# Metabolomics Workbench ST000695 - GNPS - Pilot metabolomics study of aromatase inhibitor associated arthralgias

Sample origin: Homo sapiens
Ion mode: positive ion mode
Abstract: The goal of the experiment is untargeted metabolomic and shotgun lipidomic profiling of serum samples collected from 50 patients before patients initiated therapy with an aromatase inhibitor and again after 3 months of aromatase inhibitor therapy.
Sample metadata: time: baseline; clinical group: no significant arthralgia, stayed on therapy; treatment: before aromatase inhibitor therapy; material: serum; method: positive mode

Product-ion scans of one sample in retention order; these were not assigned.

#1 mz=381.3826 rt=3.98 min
**> 30 %** 381.3870
**5–30 %** 336.3218 / 278.9672 / 260.9557 / 218.9878 / 214.9909 / 214.9557 / 200.9728 / 195.0361 / 172.9451
**≤ 5 %** 241.9453 / 154.9350

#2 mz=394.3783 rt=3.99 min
**> 30 %** 394.3806 / 59.0630
**5–30 %** 377.2553 / 293.0053 / 195.1258
**≤ 5 %** 377.3226 / 232.9837 / 150.0274

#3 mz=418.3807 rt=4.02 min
**> 30 %** 401.3396 / 383.3430 / 383.3175 / 383.2814 / 59.0631
**5–30 %** 401.2978 / 401.2518 / 401.2144 / 395.2002 / 383.3745 / 383.2534 / 383.2128 / 365.3336 / 360.2484 / 338.3347 / 327.2412 / 327.1901 / 313.2726 / 271.1285 / 256.9657 / 237.0850 / 201.1160 / 182.1906 / 148.0195 / 145.1000 / 127.1121 / 117.0106 / 59.0754

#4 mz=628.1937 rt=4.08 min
**> 30 %** 628.1991 / 371.1012 / 355.0708
**5–30 %** 445.1152 / 429.0890 / 341.0213 / 297.0821 / 281.0517 / 266.9984 / 223.0631
**≤ 5 %** 207.0334

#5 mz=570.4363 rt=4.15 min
**> 30 %** 570.4375 / 177.0911
**5–30 %** 553.4783 / 489.4681 / 371.2076
**≤ 5 %** 535.4678 / 517.4602 / 499.4493 / 133.0649

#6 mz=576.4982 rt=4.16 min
**> 30 %** 576.4930 / 559.4720 / 279.2314
**5–30 %** 541.4618 / 523.4496 / 479.0851 / 447.3463 / 375.3266 / 265.2173 / 173.1323
**≤ 5 %** 489.3990 / 415.3496 / 133.0889

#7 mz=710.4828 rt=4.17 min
**> 30 %** 710.4822
**5–30 %** 693.3774 / 693.2113 / 693.1685 / 537.0004 / 441.1784
**≤ 5 %** 59.0640

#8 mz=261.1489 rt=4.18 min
**> 30 %** 159.0254 / 159.0026 / 140.0040 / 98.9769
**5–30 %** 226.1786 / 226.1531 / 200.0138 / 180.9714 / 178.0114 / 177.0082 / 160.0350 / 159.0167 / 158.0704 / 141.0414 / 141.0087 / 117.9926 / 99.9779
**≤ 5 %** 208.1761

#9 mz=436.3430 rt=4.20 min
**> 30 %** 436.3379 / 391.2835 / 149.0231
**5–30 %** 279.1568 / 167.0312 / 113.1363
**≤ 5 %** 419.3120 / 261.1457

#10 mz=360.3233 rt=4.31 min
**> 30 %** 360.3210
**5–30 %** 343.1537 / 325.3110 / 163.0758
**≤ 5 %** 343.3228 / 343.0927 / 105.0353 / 69.0706

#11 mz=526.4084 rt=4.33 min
**> 30 %** 526.4149 / 327.1775 / 177.0904
**5–30 %** 177.1086 / 133.0646
**≤ 5 %** 221.1281 / 133.0874

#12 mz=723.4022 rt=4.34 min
**> 30 %** 723.3930
**5–30 %** 59.0652
**≤ 5 %** 682.2280 / 195.0365

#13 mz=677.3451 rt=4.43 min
**> 30 %** 677.3500
**5–30 %** 59.0630

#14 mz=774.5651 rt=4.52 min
**> 30 %** 774.5585 / 756.5555
**5–30 %** 184.0724

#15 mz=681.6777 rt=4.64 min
**> 30 %** 681.6822 / 344.3495

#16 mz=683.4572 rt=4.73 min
**> 30 %** 683.4672
**5–30 %** 623.3220 / 622.3176 / 59.0622
**≤ 5 %** 643.2971 / 624.4406 / 621.3057 / 567.2658 / 511.1751 / 195.0385

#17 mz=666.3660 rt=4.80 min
**> 30 %** 666.3674 / 621.3101
**5–30 %** 565.2474 / 509.1839

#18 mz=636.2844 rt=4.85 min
**> 30 %** 621.3033 / 619.2941
**5–30 %** 619.3298 / 565.2366 / 509.1957 / 337.1613

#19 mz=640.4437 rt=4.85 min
**> 30 %** 623.3148
**5–30 %** 622.3133 / 567.2542 / 566.2515 / 511.1919 / 510.1889 / 455.1286
**≤ 5 %** 454.1263

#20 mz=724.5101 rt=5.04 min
**> 30 %** 724.5097 / 683.2313

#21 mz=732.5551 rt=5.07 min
**> 30 %** 732.5601
**5–30 %** 184.0727 / 111.0931

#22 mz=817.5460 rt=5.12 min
**> 30 %** 817.5441 / 688.3964
**5–30 %** 800.5202 / 744.4572 / 632.3321 / 582.3521 / 526.2901 / 470.2278 / 364.1885 / 219.1739 / 179.1066
**≤ 5 %** 576.2697 / 308.1253 / 195.0351 / 163.1114

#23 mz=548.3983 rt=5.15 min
**> 30 %** 548.4045 / 195.0360
**5–30 %** 531.2812 / 468.3901 / 394.4060 / 376.3892 / 116.9678
**≤ 5 %** 119.0837

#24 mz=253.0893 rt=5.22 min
**> 30 %** 195.0354 / 116.9678 / 59.0631
**5–30 %** 253.0883 / 134.9781

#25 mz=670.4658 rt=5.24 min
**> 30 %** 670.4741 / 653.4628 / 653.4379 / 519.3621 / 385.2901
**5–30 %** 653.5081 / 653.3907 / 625.3901 / 519.3862 / 501.3562 / 239.2357 / 119.0870
**≤ 5 %** 454.2667 / 135.0874

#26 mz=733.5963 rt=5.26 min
**> 30 %** 675.5421
**5–30 %** 733.5969 / 184.0735

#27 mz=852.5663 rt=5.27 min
**> 30 %** 575.5023
**5–30 %** 852.5598 / 835.5309

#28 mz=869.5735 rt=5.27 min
**> 30 %** 675.5428
**5–30 %** 869.5706 / 184.0725

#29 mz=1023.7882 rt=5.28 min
**> 30 %** 1023.7949 / 697.5221 / 675.5436
**5–30 %** 638.4564 / 184.0750
**≤ 5 %** 1005.7241 / 519.5087

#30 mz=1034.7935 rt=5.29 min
**> 30 %** 1034.7922 / 697.5208
**5–30 %** 638.4496 / 514.4611

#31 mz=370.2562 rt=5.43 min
**> 30 %** 370.2616
**5–30 %** 361.2536 / 262.2535 / 180.9575 / 162.9451
**≤ 5 %** 353.3391 / 299.1024 / 240.0320 / 239.1458 / 222.0181 / 136.9338 / 118.9204 / 109.1065 / 95.0916 / 69.0679

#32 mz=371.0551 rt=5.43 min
**> 30 %** 371.0517 / 195.0364 / 162.9474
**5–30 %** 361.7534 / 328.9959 / 310.9928 / 268.9627 / 263.2623 / 118.9852 / 116.9673 / 59.0639
**≤ 5 %** 329.0112 / 262.2592 / 184.0693 / 180.9566 / 134.9799 / 104.1101 / 59.0607

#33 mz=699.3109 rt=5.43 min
**> 30 %** 654.4393 / 184.0698
**5–30 %** 697.4980 / 639.4593 / 515.4606 / 184.0808 / 119.0875

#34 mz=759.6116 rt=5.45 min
**> 30 %** 701.5593
**5–30 %** 184.0734

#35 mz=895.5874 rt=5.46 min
**> 30 %** 701.5587
**5–30 %** 895.5873 / 184.0735

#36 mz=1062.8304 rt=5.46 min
**> 30 %** 1062.8234 / 723.5433 / 701.5590
**5–30 %** 1004.6346 / 664.4723 / 540.4645 / 184.0727
**≤ 5 %** 724.5384 / 697.5417 / 665.4562

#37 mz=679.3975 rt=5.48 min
**> 30 %** 679.3923
**5–30 %** 621.3491 / 184.0735 / 59.0631
**≤ 5 %** 677.2210 / 185.0762

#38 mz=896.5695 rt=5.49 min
**> 30 %** 702.5616
**5–30 %** 701.5585 / 184.0732

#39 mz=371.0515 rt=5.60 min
**> 30 %** 195.0337 / 116.9704
**5–30 %** 361.7578 / 353.0490 / 329.0039 / 310.9937 / 294.9992 / 268.9491 / 268.2620 / 134.9767 / 59.0628
**≤ 5 %** 159.0149

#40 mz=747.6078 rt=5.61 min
**> 30 %** 689.5569
**5–30 %** 747.6072 / 184.0736

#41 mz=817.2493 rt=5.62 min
**> 30 %** 817.2565 / 219.1741
**5–30 %** 800.5343 / 800.4969 / 759.5876 / 758.5712 / 470.2285 / 184.0736 / 179.1081 / 59.0637
**≤ 5 %** 759.5500 / 758.5884 / 757.4471 / 744.4679 / 733.9962 / 720.5268 / 713.5184 / 711.5274 / 652.4529 / 632.3343 / 632.3024 / 582.3625 / 526.2975 / 424.2194 / 235.1649 / 233.1864 / 220.1790 / 195.0330

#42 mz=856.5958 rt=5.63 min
**> 30 %** 798.5674 / 579.5291 / 184.0725
**5–30 %** 796.4833 / 724.5443 / 670.4377 / 578.5135 / 59.0611
**≤ 5 %** 577.5193

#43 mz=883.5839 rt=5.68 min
**> 30 %** 689.5574
**5–30 %** 184.0739

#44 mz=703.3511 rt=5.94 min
**> 30 %** 184.0730
**5–30 %** 701.3183 / 685.5632 / 124.9999

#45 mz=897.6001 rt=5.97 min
**> 30 %** 703.5736
**5–30 %** 897.5988 / 184.0730

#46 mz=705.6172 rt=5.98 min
**> 30 %** 185.0762 / 184.0732
**5–30 %** 687.5698 / 186.0775

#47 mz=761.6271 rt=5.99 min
**> 30 %** 703.5743
**5–30 %** 761.6192 / 184.0735

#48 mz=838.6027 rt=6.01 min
**> 30 %** 780.5533
**5–30 %** 838.6053 / 184.0730

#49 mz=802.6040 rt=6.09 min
**> 30 %** 744.5540
**5–30 %** 743.4604 / 619.4695 / 184.0734
**≤ 5 %** 219.1741

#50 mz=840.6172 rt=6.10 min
**> 30 %** 782.5686
**5–30 %** 840.6201 / 184.0735

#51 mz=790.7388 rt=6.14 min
**> 30 %** 404.3891 / 369.3511
**5–30 %** 732.5540 / 649.5198 / 184.0728
**≤ 5 %** 731.4600 / 607.4690
